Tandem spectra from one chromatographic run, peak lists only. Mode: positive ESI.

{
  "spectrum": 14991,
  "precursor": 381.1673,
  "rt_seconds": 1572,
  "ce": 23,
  "data": [[57.0279, 60], [99.0508, 64], [215.8162, 58], [381.1669, 999]]
}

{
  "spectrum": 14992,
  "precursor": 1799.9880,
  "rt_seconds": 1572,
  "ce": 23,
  "data": [[154.6086, 894], [187.0894, 732], [246.7905, 833], [252.6228, 791], [342.5846, 855], [393.7882, 899], [1663.4036, 999], [1701.1844, 953]]
}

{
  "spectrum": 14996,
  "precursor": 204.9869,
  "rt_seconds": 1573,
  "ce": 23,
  "data": [[88.9782, 270], [113.9723, 125], [204.9869, 999]]
}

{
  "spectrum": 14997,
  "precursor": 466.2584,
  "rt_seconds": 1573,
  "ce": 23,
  "data": [[51.9863, 930], [100.1360, 871], [139.8792, 804], [318.2058, 955], [337.8878, 898], [379.2705, 999]]
}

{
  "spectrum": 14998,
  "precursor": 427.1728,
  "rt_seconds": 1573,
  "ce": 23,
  "data": [[159.1013, 187], [269.9357, 222], [316.7648, 194], [365.0266, 188], [366.8849, 207], [427.1721, 999]]
}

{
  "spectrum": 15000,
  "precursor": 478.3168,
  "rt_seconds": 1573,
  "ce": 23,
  "data": [[54.0249, 809], [54.0757, 805], [60.0232, 932], [195.0143, 928], [313.0174, 915], [364.7556, 997], [453.5333, 999]]
}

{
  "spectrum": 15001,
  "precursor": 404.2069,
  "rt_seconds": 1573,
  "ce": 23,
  "data": [[54.9648, 581], [67.8791, 580], [92.0108, 604], [180.9602, 680], [202.0655, 999], [310.3685, 557]]
}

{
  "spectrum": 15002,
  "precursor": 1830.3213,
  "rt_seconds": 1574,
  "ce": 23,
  "data": [[202.0658, 999], [344.4221, 459], [423.9124, 446], [447.4981, 413], [502.6695, 556], [583.7274, 512], [1106.8883, 518], [1608.4841, 480]]
}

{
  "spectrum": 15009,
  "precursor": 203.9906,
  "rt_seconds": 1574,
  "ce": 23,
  "data": [[93.0164, 143], [203.9905, 999]]
}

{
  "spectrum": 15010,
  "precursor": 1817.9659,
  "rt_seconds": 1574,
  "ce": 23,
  "data": [[193.4878, 749], [232.3030, 893], [242.7198, 808], [260.8706, 753], [380.1388, 811], [479.2172, 935], [514.0132, 824], [693.0482, 999], [817.7906, 825], [1153.3795, 858], [1598.4530, 911]]
}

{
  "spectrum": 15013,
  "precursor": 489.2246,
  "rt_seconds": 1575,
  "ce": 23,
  "data": [[52.9118, 99], [55.0711, 67], [55.0731, 59], [56.9940, 68], [104.0669, 64], [256.0005, 77], [412.1676, 68], [440.8656, 71], [474.8859, 78], [489.2258, 999]]
}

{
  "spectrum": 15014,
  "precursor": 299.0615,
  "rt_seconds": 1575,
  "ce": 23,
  "data": [[71.9430, 562], [73.9854, 627], [225.1271, 999], [299.0625, 781]]
}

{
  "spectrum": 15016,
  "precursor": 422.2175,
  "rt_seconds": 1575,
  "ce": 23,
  "data": [[59.0263, 881], [60.8971, 864], [75.9378, 784], [83.0557, 780], [140.8766, 841], [233.2641, 772], [407.2065, 999]]
}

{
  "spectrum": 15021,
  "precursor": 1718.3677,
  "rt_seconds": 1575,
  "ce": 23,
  "data": [[176.8063, 915], [199.8233, 834], [203.8558, 923], [221.0242, 861], [229.4400, 910], [284.3067, 822], [379.0246, 988], [720.5494, 943], [1042.1528, 999]]
}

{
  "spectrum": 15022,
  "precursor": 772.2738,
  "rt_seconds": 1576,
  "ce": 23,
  "data": [[80.9478, 999], [82.9449, 567], [475.0215, 491], [549.2863, 535], [595.1766, 508], [636.2385, 477]]
}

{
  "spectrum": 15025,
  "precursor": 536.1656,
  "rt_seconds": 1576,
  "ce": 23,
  "data": [[75.0030, 299], [146.0865, 315], [223.0642, 323], [246.8656, 288], [256.2320, 302], [281.0515, 684], [286.1440, 311], [299.0620, 999], [376.1125, 304], [379.1779, 303], [379.3461, 291], [415.0368, 380], [500.5239, 362], [503.1082, 321]]
}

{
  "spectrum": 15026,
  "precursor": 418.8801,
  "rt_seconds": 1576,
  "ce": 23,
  "data": [[72.0233, 609], [81.0330, 668], [92.9754, 601], [168.1717, 633], [202.0656, 999], [204.1820, 530], [220.1495, 566], [312.7794, 746], [321.1571, 704]]
}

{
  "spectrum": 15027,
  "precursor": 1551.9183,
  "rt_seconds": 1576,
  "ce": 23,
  "data": [[152.0211, 839], [172.6377, 999], [212.1867, 796], [224.9905, 817], [268.7866, 860], [284.1770, 811], [375.4109, 792], [403.5681, 892], [454.3615, 895], [512.9111, 876], [547.8518, 819], [577.4769, 832], [1353.0990, 872], [1394.5317, 990]]
}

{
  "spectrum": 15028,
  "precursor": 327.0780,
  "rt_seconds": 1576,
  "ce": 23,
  "data": [[232.8118, 274], [234.2298, 220], [327.0782, 999]]
}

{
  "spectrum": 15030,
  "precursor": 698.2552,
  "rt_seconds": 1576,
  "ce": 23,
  "data": [[132.8984, 288], [221.0841, 360], [239.0953, 625], [295.1032, 999], [369.1221, 699], [638.3654, 331]]
}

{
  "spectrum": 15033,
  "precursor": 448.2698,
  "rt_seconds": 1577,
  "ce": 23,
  "data": [[65.0146, 902], [148.0154, 793], [157.1223, 961], [247.7638, 999], [365.8348, 848]]
}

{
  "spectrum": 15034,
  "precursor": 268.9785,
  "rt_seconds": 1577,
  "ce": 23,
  "data": [[67.0757, 509], [76.9153, 546], [79.0242, 558], [85.9031, 605], [202.0658, 999]]
}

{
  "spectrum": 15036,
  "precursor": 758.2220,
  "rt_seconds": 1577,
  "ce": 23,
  "data": [[149.0452, 91], [167.0557, 164], [221.0851, 150], [225.0428, 112], [239.0954, 171], [281.0513, 291], [299.0617, 999], [341.0191, 100], [355.0697, 458], [359.0288, 413], [415.0358, 442], [429.0887, 673], [503.1060, 446], [546.4883, 48]]
}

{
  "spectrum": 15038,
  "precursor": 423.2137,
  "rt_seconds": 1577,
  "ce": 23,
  "data": [[58.9220, 84], [135.8358, 67], [208.0578, 73], [212.1077, 79], [234.8278, 73], [323.1603, 74], [352.8540, 95], [381.7196, 82], [423.2136, 999]]
}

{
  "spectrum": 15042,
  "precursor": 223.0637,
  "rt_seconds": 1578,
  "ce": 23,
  "data": [[56.9373, 147], [121.9101, 156], [133.0224, 161], [223.0636, 999]]
}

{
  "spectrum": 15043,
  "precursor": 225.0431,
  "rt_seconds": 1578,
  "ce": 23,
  "data": [[92.9752, 364], [148.0455, 361], [168.0871, 429], [194.9923, 424], [204.1625, 327], [225.0435, 999]]
}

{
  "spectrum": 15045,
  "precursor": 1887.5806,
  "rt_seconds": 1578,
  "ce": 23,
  "data": [[270.2291, 759], [429.0924, 721], [433.0743, 692], [434.4829, 892], [501.3862, 821], [1077.0292, 999]]
}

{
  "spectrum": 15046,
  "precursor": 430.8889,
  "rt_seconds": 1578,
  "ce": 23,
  "data": [[73.0467, 523], [104.0484, 473], [131.0400, 473], [153.0484, 411], [360.0276, 728], [361.0268, 999]]
}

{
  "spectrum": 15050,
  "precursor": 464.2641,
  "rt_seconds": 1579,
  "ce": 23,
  "data": [[113.0477, 856], [157.9807, 919], [232.1968, 945], [278.7507, 999], [319.2782, 882], [357.9742, 860], [411.2098, 851], [456.9418, 956]]
}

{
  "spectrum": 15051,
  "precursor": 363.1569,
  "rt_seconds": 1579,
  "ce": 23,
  "data": [[59.0162, 194], [66.0304, 171], [88.9781, 179], [233.0551, 339], [245.8766, 179], [363.1561, 999]]
}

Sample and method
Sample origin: Homo sapiens
MS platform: Thermo Orbitrap Exploris 240
Strain: HFF-hTERT fibroblasts
Material: cultured fibroblast cells
Time: 48 hours post infection
Treatment: mock infection
Sample: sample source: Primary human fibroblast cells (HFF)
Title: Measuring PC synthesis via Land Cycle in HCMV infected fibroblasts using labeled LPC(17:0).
